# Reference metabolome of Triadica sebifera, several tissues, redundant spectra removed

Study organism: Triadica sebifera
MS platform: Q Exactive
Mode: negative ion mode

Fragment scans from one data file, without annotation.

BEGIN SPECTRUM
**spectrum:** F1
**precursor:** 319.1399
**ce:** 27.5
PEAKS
(55.0176,10)
(58.0047,10)
(59.0125,180)
(71.0125,120)
(72.9919,14)
(73.0283,12)
(83.0126,16)
(85.0282,38)
(89.0232,105)
(95.0126,10)
(101.0232,111)
(111.0805,89)
(113.0233,50)
(119.0339,57)
(139.0755,375)
(140.0788,12)
(157.0862,214)
(319.1398,999)
END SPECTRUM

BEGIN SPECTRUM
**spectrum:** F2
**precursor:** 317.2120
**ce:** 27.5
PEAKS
(316.9937,26)
(317.2120,999)
END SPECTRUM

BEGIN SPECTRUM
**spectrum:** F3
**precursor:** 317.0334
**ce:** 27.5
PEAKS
(79.9560,52)
(119.0492,999)
(120.0526,43)
(135.0441,112)
(163.0392,79)
(199.0063,413)
(215.0013,201)
(242.9956,40)
(245.0091,25)
(270.9891,24)
(273.0042,38)
(298.9832,21)
(317.0337,162)
END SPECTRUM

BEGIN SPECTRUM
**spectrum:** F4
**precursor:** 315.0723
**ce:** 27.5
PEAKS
(71.0125,30)
(85.0283,31)
(95.0126,26)
(108.0206,999)
(109.0286,251)
(152.0106,787)
(153.0186,273)
(315.0722,582)
END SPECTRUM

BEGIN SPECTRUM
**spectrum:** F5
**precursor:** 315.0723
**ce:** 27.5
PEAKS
(71.0126,22)
(85.0283,22)
(108.0205,999)
(109.0286,303)
(152.0106,636)
(153.0185,288)
(165.0186,24)
(315.0722,701)
END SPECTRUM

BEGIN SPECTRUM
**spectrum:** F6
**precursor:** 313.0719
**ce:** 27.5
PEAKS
(121.0285,999)
(122.0317,33)
(181.0652,41)
(225.0554,73)
(313.0719,105)
END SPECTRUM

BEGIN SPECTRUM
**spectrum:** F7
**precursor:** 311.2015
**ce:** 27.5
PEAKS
(133.0648,26)
(149.0962,999)
(150.0996,33)
(183.0114,148)
(311.2018,479)
END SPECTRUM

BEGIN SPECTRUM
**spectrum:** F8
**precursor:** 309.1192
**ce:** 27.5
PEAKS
(58.0047,61)
(59.0125,999)
(71.0125,542)
(72.9917,102)
(83.0126,50)
(85.0283,108)
(87.0074,29)
(89.0232,567)
(90.0265,32)
(95.0123,35)
(101.0232,480)
(113.0234,203)
(119.0338,247)
(129.0547,251)
(147.0657,116)
(221.0449,22)
(253.9621,20)
(291.1970,28)
(309.1193,968)
END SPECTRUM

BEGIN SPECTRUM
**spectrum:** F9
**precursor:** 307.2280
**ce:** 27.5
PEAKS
(53.0120,6)
(96.9589,21)
(151.8109,6)
(185.8466,6)
(307.2280,999)
END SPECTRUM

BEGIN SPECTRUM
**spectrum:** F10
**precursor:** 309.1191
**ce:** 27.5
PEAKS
(55.0176,72)
(57.0334,55)
(59.0125,999)
(69.0334,86)
(71.0126,687)
(72.9919,68)
(73.0282,185)
(83.0126,85)
(83.0491,38)
(85.0282,299)
(87.0076,256)
(89.0232,436)
(95.0127,59)
(99.0074,64)
(99.0442,97)
(101.0233,410)
(101.0598,62)
(111.0440,56)
(113.0234,237)
(119.0338,162)
(129.0182,38)
(129.0547,75)
(147.0654,599)
(159.0290,53)
(161.0446,104)
(219.0863,38)
(221.0452,91)
(309.1188,489)
END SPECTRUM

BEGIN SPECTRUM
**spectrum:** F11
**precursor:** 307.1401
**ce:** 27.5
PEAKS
(58.0047,25)
(59.0125,444)
(71.0126,326)
(72.9919,38)
(73.0281,28)
(83.0126,33)
(85.0282,88)
(85.0648,17)
(87.0075,18)
(89.0232,267)
(95.0128,24)
(99.0804,244)
(101.0232,233)
(113.0233,122)
(119.0339,99)
(127.0754,43)
(129.0912,22)
(141.0912,17)
(145.0861,793)
(146.0896,22)
(161.0448,26)
(187.0969,20)
(307.1399,999)
END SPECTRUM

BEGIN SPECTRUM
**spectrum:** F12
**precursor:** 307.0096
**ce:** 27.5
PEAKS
(59.0124,21)
(91.0541,67)
(93.0333,26)
(96.9587,31)
(107.0489,32)
(117.0332,43)
(119.0491,141)
(132.0204,52)
(135.0441,68)
(145.0285,162)
(146.0360,24)
(147.0443,173)
(148.0157,24)
(163.0392,98)
(173.0236,133)
(174.0311,51)
(175.0393,400)
(176.0104,49)
(189.0185,22)
(190.0265,94)
(191.0343,457)
(201.0189,32)
(204.0056,26)
(219.0294,999)
(220.0332,46)
(245.0089,33)
(263.0195,336)
(307.0096,529)
END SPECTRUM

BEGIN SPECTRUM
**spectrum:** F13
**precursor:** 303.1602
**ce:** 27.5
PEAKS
(71.4504,370)
(71.4538,472)
(77.3785,273)
(121.1012,999)
(155.0696,328)
(165.0915,855)
END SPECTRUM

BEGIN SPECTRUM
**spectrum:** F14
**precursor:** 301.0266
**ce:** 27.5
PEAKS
(59.0125,981)
(71.0558,37)
(78.9578,55)
(96.9686,24)
(115.0239,54)
(117.0032,160)
(159.0140,999)
(160.0153,60)
(201.0247,235)
(202.0268,27)
(259.0156,28)
(301.0268,382)
END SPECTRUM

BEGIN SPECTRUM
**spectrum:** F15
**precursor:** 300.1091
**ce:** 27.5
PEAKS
(123.0316,81)
(138.0551,999)
(139.0586,28)
(180.0661,20)
(300.1091,44)
END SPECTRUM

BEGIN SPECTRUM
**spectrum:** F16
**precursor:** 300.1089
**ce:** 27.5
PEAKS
(123.0315,105)
(138.0551,999)
(139.0586,34)
(180.0658,20)
(300.1082,39)
END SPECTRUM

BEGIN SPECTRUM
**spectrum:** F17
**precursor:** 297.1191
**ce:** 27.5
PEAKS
(55.0178,28)
(57.0332,32)
(58.0046,39)
(59.0125,999)
(71.0126,611)
(72.9920,78)
(73.0284,100)
(75.0074,108)
(83.0128,38)
(85.0282,199)
(87.0076,45)
(87.0442,27)
(89.0232,661)
(95.0130,59)
(101.0233,362)
(113.0231,178)
(117.0179,29)
(119.0340,211)
(132.9088,25)
(135.0656,254)
(143.0340,68)
(159.0299,27)
(161.0447,100)
(179.0555,90)
(287.1720,26)
(297.1195,211)
END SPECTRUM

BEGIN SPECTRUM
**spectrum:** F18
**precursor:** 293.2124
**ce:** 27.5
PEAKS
(57.0331,16)
(59.0125,32)
(65.0021,8)
(71.0125,9)
(71.9586,5)
(95.0126,10)
(96.9589,19)
(97.0646,10)
(113.0959,9)
(122.8581,6)
(123.0807,12)
(125.0961,40)
(141.1270,11)
(148.9870,7)
(149.0961,20)
(176.9816,5)
(183.1382,8)
(185.1176,92)
(191.8272,6)
(197.1173,23)
(205.1226,8)
(220.1469,29)
(221.1539,59)
(236.1051,37)
(249.2216,13)
(265.2168,6)
(275.2003,11)
(293.2122,999)
END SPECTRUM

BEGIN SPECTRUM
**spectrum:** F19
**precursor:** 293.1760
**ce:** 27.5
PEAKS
(71.0126,70)
(177.0913,61)
(192.1149,76)
(205.1229,90)
(218.0943,22)
(220.1464,505)
(221.1541,999)
(222.1575,64)
(236.1050,678)
(237.1093,48)
(293.1759,48)
END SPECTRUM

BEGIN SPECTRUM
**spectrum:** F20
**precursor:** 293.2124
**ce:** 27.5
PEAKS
(59.0123,42)
(65.0020,21)
(71.0125,33)
(109.0650,16)
(121.1012,390)
(125.0963,18)
(155.1067,23)
(171.1018,585)
(172.1053,28)
(176.9817,20)
(183.1020,133)
(183.1381,109)
(185.1177,34)
(193.1594,23)
(211.1331,46)
(220.1465,44)
(221.1539,117)
(231.2114,50)
(235.1694,27)
(236.1055,73)
(249.1860,16)
(249.2214,43)
(275.2015,778)
(276.2041,72)
(293.2121,999)
END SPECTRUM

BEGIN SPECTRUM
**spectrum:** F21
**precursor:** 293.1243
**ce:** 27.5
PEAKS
(57.0332,17)
(58.0046,20)
(59.0125,437)
(71.0125,261)
(72.9919,30)
(73.0282,19)
(83.0127,24)
(85.0283,61)
(85.0646,206)
(89.0232,246)
(95.0125,20)
(101.0233,185)
(113.0233,99)
(113.0596,47)
(115.0757,28)
(119.0339,106)
(127.0757,34)
(131.0704,840)
(132.0737,23)
(173.0813,20)
(249.0305,22)
(293.1243,999)
END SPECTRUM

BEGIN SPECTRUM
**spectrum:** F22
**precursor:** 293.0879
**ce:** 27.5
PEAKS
(50.9948,22)
(55.0176,33)
(57.0331,40)
(58.0045,54)
(59.0125,999)
(69.0333,28)
(71.0126,887)
(72.9918,75)
(73.0282,325)
(83.0125,72)
(85.0283,296)
(87.0075,61)
(89.0232,482)
(95.0126,62)
(99.0075,88)
(101.0233,471)
(103.0386,64)
(113.0234,258)
(119.0340,184)
(127.0026,62)
(131.0341,413)
(143.0336,37)
(161.0449,90)
(173.0458,22)
(213.0794,22)
(227.2051,23)
(278.6967,24)
(293.0878,779)
END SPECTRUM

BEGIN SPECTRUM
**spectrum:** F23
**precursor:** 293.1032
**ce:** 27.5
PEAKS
(59.0123,16)
(65.0019,26)
(67.0175,22)
(68.9969,17)
(71.0126,26)
(71.0568,13)
(72.9917,30)
(83.0126,29)
(87.0076,15)
(95.0126,23)
(97.0285,11)
(109.9997,36)
(111.0077,202)
(123.0080,22)
(124.0153,87)
(125.0234,216)
(126.0267,11)
(127.0027,86)
(136.9871,144)
(139.0027,223)
(140.0105,394)
(148.9872,11)
(154.9978,33)
(168.0056,499)
(169.0134,259)
(180.0422,42)
(264.9625,11)
(293.1031,999)
END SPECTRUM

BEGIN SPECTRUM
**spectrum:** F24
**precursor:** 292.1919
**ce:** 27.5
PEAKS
(68.0242,20)
(71.0126,22)
(156.1384,999)
(157.1422,47)
(200.1282,65)
(220.1464,44)
(221.1541,100)
(236.1049,80)
END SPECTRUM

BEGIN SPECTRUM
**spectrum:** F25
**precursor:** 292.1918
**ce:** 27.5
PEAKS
(59.0124,20)
(156.1385,999)
(157.1417,50)
(200.1289,60)
(220.1461,38)
(221.1542,89)
(236.1052,50)
(248.0282,20)
(249.1859,61)
END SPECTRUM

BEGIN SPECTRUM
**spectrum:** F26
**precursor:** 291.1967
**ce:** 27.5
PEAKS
(73.0282,536)
(247.0247,22)
(291.1966,999)
END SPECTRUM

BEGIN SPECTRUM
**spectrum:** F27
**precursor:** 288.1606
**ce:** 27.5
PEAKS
(59.0124,18)
(81.0332,19)
(92.0494,11)
(93.0334,22)
(108.0442,68)
(109.0283,53)
(134.0237,438)
(135.0318,91)
(136.0394,448)
(137.0238,24)
(148.0395,10)
(149.0471,19)
(176.0345,57)
(288.1606,999)
END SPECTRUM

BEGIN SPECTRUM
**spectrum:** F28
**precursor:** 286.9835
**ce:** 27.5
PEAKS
(65.0021,12)
(75.0227,21)
(91.0178,12)
(93.0334,11)
(103.0178,45)
(115.0177,29)
(119.0130,16)
(121.0284,16)
(131.0129,110)
(143.0129,39)
(147.0077,42)
(149.0234,17)
(159.0079,135)
(171.0078,27)
(175.0027,43)
(177.0188,13)
(187.0029,307)
(188.0071,20)
(202.9981,39)
(214.9981,493)
(216.0020,34)
(230.9931,124)
(242.9931,57)
(244.0003,11)
(258.9881,33)
(259.9962,15)
(286.9833,999)
END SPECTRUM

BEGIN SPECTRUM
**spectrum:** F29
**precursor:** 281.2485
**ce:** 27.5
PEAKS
(69.9290,21)
(281.2485,999)
END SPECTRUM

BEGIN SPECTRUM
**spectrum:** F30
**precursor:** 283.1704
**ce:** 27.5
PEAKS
(107.0491,999)
(108.0525,32)
(163.1120,962)
(164.1154,51)
(283.1703,838)
END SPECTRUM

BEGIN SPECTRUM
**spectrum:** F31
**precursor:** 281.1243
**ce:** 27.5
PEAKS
(55.0176,47)
(57.0332,36)
(58.0047,61)
(59.0125,831)
(71.0126,999)
(72.9918,58)
(73.0283,174)
(75.0075,32)
(83.0127,124)
(85.0283,329)
(87.0076,39)
(87.0441,31)
(89.0232,610)
(95.0126,73)
(99.0075,96)
(101.0233,689)
(113.0233,406)
(119.0340,213)
(119.0706,120)
(121.0658,20)
(125.0236,31)
(131.0339,21)
(143.0342,27)
(159.0292,55)
(161.0446,270)
(179.0555,29)
(183.1043,20)
(281.1242,218)
END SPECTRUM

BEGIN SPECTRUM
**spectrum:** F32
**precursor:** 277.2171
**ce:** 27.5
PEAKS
(59.0125,73)
(71.0126,10)
(83.0488,5)
(89.0020,24)
(92.9969,7)
(160.9868,15)
(188.9818,5)
(194.9270,5)
(204.9774,10)
(205.1590,15)
(232.9723,7)
(233.0094,7)
(233.1902,9)
(233.2274,5)
(243.1749,7)
(259.2062,5)
(261.1854,13)
(275.2017,7)
(277.2170,999)
END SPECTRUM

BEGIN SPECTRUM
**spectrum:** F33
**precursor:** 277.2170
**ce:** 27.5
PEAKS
(59.0125,31)
(71.0124,5)
(89.0021,5)
(233.2262,5)
(259.2070,5)
(275.2010,6)
(277.2171,999)
END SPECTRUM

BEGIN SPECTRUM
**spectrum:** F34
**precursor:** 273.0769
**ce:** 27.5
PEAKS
(97.0283,29)
(111.0077,39)
(124.0155,27)
(125.0234,981)
(126.0265,22)
(136.9872,27)
(139.0025,40)
(140.0105,69)
(168.0055,31)
(169.0134,924)
(170.0168,28)
(273.0767,999)
END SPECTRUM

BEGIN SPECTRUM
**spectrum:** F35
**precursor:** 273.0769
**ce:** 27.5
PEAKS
(57.0332,29)
(65.0020,36)
(81.0333,302)
(83.0126,96)
(93.0334,102)
(107.0128,34)
(119.0492,256)
(123.0441,489)
(124.0474,20)
(125.0234,149)
(151.0028,59)
(167.0341,999)
(168.0375,46)
(179.0342,83)
(189.0550,46)
(273.0768,498)
END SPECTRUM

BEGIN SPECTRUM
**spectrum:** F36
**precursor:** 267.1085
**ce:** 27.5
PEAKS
(55.0175,43)
(57.0332,39)
(58.0046,46)
(59.0125,815)
(70.0113,205)
(71.0126,999)
(72.9918,79)
(73.0282,303)
(83.0127,149)
(85.0282,414)
(87.0077,105)
(89.0232,398)
(95.0128,63)
(99.0077,110)
(101.0233,978)
(105.0546,149)
(113.0232,447)
(119.0340,135)
(143.0341,84)
(159.0291,90)
(161.0447,430)
(162.9283,34)
(179.0711,46)
(205.0505,48)
(267.1078,325)
END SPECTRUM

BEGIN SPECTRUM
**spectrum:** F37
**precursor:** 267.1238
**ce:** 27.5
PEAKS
(57.0332,26)
(59.0125,999)
(71.0491,21)
(87.0076,20)
(161.1330,28)
(207.1028,20)
(223.1334,313)
(224.1370,28)
(267.1248,26)
END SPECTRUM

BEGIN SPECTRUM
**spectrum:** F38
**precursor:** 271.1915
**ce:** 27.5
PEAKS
(70.9819,17)
(70.9853,22)
(108.0205,12)
(109.0285,14)
(125.0232,40)
(209.1905,585)
(210.1936,44)
(227.2013,20)
(241.0491,20)
(253.1807,413)
(254.1841,30)
(256.0755,17)
(271.1915,999)
END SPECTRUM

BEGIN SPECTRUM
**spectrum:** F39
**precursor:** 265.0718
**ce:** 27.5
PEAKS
(65.0020,40)
(67.0177,26)
(71.0126,34)
(72.9917,46)
(83.0125,40)
(84.0204,38)
(95.0128,70)
(95.0491,95)
(109.9999,49)
(111.0077,303)
(113.0598,154)
(123.0077,173)
(124.0157,188)
(125.0236,109)
(127.0027,109)
(136.9872,179)
(139.0027,327)
(140.0107,440)
(141.0183,24)
(151.0028,304)
(154.9980,50)
(168.0057,999)
(169.0097,29)
(177.0549,58)
(203.0706,133)
(221.0459,134)
(221.0809,178)
(265.0718,706)
END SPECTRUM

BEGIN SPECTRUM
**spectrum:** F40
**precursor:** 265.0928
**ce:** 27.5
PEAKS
(57.0331,29)
(58.0047,23)
(59.0125,490)
(71.0125,283)
(72.9917,45)
(83.0125,26)
(85.0283,324)
(89.0232,249)
(101.0232,162)
(103.0390,460)
(113.0232,106)
(119.0338,132)
(131.0488,18)
(149.0598,34)
(163.9068,21)
(177.0550,86)
(221.0450,49)
(265.0929,999)
END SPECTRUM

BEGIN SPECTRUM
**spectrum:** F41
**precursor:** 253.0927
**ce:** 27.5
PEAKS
(59.0125,999)
(60.9928,55)
(71.0125,439)
(73.0284,132)
(79.9561,238)
(80.9638,124)
(85.0283,138)
(89.0232,266)
(95.0125,73)
(96.9590,55)
(101.0232,272)
(113.0235,128)
(119.0336,69)
(122.9746,376)
(161.0447,99)
(164.9855,80)
(253.0936,176)
END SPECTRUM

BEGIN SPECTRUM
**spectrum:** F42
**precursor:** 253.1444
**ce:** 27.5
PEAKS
(59.0125,999)
(69.0333,24)
(136.9870,27)
(253.1445,183)
END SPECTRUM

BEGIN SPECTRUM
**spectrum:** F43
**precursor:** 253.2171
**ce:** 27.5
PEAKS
(98.2054,12)
(253.2170,999)
END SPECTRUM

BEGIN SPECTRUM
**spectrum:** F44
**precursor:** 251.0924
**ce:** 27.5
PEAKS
(69.0333,23)
(97.0284,20)
(111.0076,37)
(124.0154,37)
(125.0234,999)
(126.0267,39)
(136.9872,23)
(139.0030,37)
(140.0106,75)
(169.0134,795)
(170.0168,34)
(181.0138,21)
(251.0923,979)
END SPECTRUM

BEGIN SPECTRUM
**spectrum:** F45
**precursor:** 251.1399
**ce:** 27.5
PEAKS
(71.0125,142)
(72.0078,23)
(92.0493,999)
(93.0527,39)
(94.0287,47)
(100.0394,180)
(110.0602,22)
(136.0394,75)
(140.0706,89)
(233.1289,339)
(234.1339,36)
(251.1407,115)
END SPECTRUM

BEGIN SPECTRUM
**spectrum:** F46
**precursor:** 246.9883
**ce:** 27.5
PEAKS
(75.0227,24)
(91.0177,184)
(95.0126,13)
(119.0128,165)
(121.0284,19)
(147.0079,383)
(148.0110,19)
(175.0029,169)
(190.9980,13)
(202.9979,640)
(204.0013,40)
(246.9882,999)
END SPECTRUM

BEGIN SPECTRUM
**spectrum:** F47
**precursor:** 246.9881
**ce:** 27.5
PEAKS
(75.0227,24)
(91.0177,174)
(119.0127,181)
(121.0283,24)
(147.0078,407)
(148.0112,16)
(175.0029,186)
(190.9981,22)
(202.9979,715)
(204.0013,47)
(246.9880,999)
END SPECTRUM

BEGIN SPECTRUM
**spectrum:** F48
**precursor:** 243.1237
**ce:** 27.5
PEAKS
(59.0124,44)
(71.0490,54)
(83.0489,21)
(97.0284,76)
(97.0648,27)
(99.0076,255)
(109.0647,23)
(110.0361,27)
(111.0076,23)
(125.0962,78)
(127.1117,20)
(136.0514,20)
(142.0263,37)
(155.1433,21)
(163.1122,103)
(181.1228,340)
(182.1262,20)
(199.1333,244)
(201.1120,25)
(207.1021,610)
(208.1047,39)
(225.1127,999)
(226.1158,79)
(243.1235,766)
END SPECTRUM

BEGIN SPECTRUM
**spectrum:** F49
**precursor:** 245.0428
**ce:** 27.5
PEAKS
(71.0125,20)
(72.9918,20)
(78.9577,999)
(80.9636,21)
(87.0076,54)
(94.9798,30)
(96.9682,82)
(125.0236,36)
(139.0394,34)
(140.0171,26)
(152.9949,790)
(171.0055,341)
(210.0411,22)
(219.0510,30)
(228.0505,22)
(245.0433,801)
END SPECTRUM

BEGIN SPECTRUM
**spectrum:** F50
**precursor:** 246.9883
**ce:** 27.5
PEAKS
(75.0227,23)
(91.0177,180)
(119.0128,171)
(121.0287,19)
(147.0079,410)
(148.0115,21)
(175.0031,180)
(176.0058,15)
(190.9980,15)
(202.9980,725)
(204.0015,49)
(246.9882,999)
END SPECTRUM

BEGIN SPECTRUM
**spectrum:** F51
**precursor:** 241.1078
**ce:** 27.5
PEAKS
(59.0125,430)
(69.0332,39)
(72.9918,62)
(107.0856,119)
(123.0805,20)
(151.0757,21)
(181.0860,95)
(197.1173,21)
(199.0969,999)
(200.1003,67)
(241.1093,33)
END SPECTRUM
